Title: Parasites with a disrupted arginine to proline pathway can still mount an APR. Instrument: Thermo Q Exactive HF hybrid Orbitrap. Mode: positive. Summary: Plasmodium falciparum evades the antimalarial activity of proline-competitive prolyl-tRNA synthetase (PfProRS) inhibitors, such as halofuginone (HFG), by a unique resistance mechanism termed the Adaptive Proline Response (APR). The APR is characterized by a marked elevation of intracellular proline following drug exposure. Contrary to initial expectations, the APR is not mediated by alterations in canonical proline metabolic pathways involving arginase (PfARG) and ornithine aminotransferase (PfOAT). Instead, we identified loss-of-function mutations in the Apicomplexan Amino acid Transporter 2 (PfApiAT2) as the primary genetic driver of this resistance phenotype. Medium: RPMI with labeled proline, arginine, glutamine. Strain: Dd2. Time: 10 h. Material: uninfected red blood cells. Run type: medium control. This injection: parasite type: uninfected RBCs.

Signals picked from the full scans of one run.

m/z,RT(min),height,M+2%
134.045,8.14,1.1e6,-
87.055,8.14,7.4e5,-
208.972,8.14,1.5e6,-
177.025,8.14,7.4e5,-
116.034,8.14,5.1e5,-
158.922,8.14,3.8e5,-
122.925,8.15,2.2e6,-
192.999,8.15,1.6e6,-
187.225,8.15,1.3e6,-
148.060,8.15,1.2e6,-
124.087,8.15,9.3e5,-
74.096,8.16,3.2e6,-
144.982,8.16,5.7e5,-
118.065,8.16,5.1e5,-
151.951,8.16,4.3e5,-
90.977,8.16,4.0e5,-
122.925,8.17,2.1e6,-
148.060,8.17,1.0e6,-
130.159,8.17,6.1e5,-
76.039,8.17,6.0e5,-
210.089,8.17,5.7e5,-
130.086,8.17,4.0e5,-
90.977,8.18,4.6e5,-
152.093,8.18,4.5e5,-
144.982,8.18,7.0e5,-
208.973,8.19,9.6e5,-
118.065,8.19,4.9e5,-
124.087,8.20,2.8e6,-
134.045,8.20,1.4e6,-
132.066,8.20,9.1e5,-
192.999,8.20,6.9e5,-
212.031,8.20,5.1e5,-
174.075,8.20,4.5e5,-
135.067,8.20,2.4e6,-
232.154,8.20,9.5e5,-
196.057,8.20,4.6e5,-
207.014,8.21,1.2e6,-
108.057,8.22,5.2e5,-
74.096,8.22,3.5e6,-
144.982,8.22,7.4e5,-
195.088,8.22,4.5e5,-
158.027,8.23,1.8e6,-
196.057,8.23,1.6e6,-
169.058,8.24,2.9e6,-
151.090,8.24,1.5e6,-
191.040,8.24,1.2e6,-
84.044,8.24,1.1e6,-
105.084,8.24,4.8e5,-
224.986,8.24,4.0e5,-
157.049,8.24,4.5e5,-
190.049,8.25,3.7e6,-
100.076,8.25,2.9e6,-
185.032,8.25,2.2e6,7
88.058,8.25,1.8e6,-
148.080,8.25,1.1e6,-
102.128,8.25,9.0e5,-
396.055,8.25,8.2e5,15
141.000,8.25,6.3e5,-
156.064,8.25,5.0e5,-
222.988,8.25,2.8e6,-
207.014,8.25,2.5e6,9
196.057,8.25,2.0e6,-
401.072,8.25,8.0e5,-
134.063,8.25,6.3e5,-
230.003,8.25,6.1e5,-
380.081,8.25,6.1e5,-
385.098,8.25,4.7e5,-
412.029,8.25,4.7e5,-
148.080,8.27,8.6e5,-
74.096,8.27,3.5e6,-
177.005,8.27,9.8e5,-
169.058,8.28,1.6e6,-
198.185,8.28,3.7e6,-
355.166,8.29,4.8e5,-
161.031,8.30,1.6e6,-
102.128,8.30,1.0e6,-
186.112,8.30,4.6e5,-
247.159,8.30,4.3e5,-
71.062,8.30,2.5e6,-
177.005,8.30,1.7e6,-
192.979,8.30,1.2e6,-
187.225,8.30,1.2e6,-
74.096,8.32,3.3e6,-
204.142,8.32,2.7e6,18
241.095,8.32,8.8e5,7
225.121,8.32,6.4e5,-
247.159,8.32,5.7e5,-
144.982,8.32,6.8e5,-
100.076,8.33,2.8e6,-
141.000,8.33,5.7e5,-
118.065,8.33,5.3e5,-
196.170,8.34,2.8e6,-
248.164,8.34,1.8e6,-
144.982,8.34,7.2e5,-
187.225,8.35,1.3e6,-
130.159,8.35,6.1e5,-
102.128,8.36,1.0e6,-
134.045,8.36,6.8e5,-
187.225,8.37,1.3e6,-
147.076,8.37,1.3e6,-
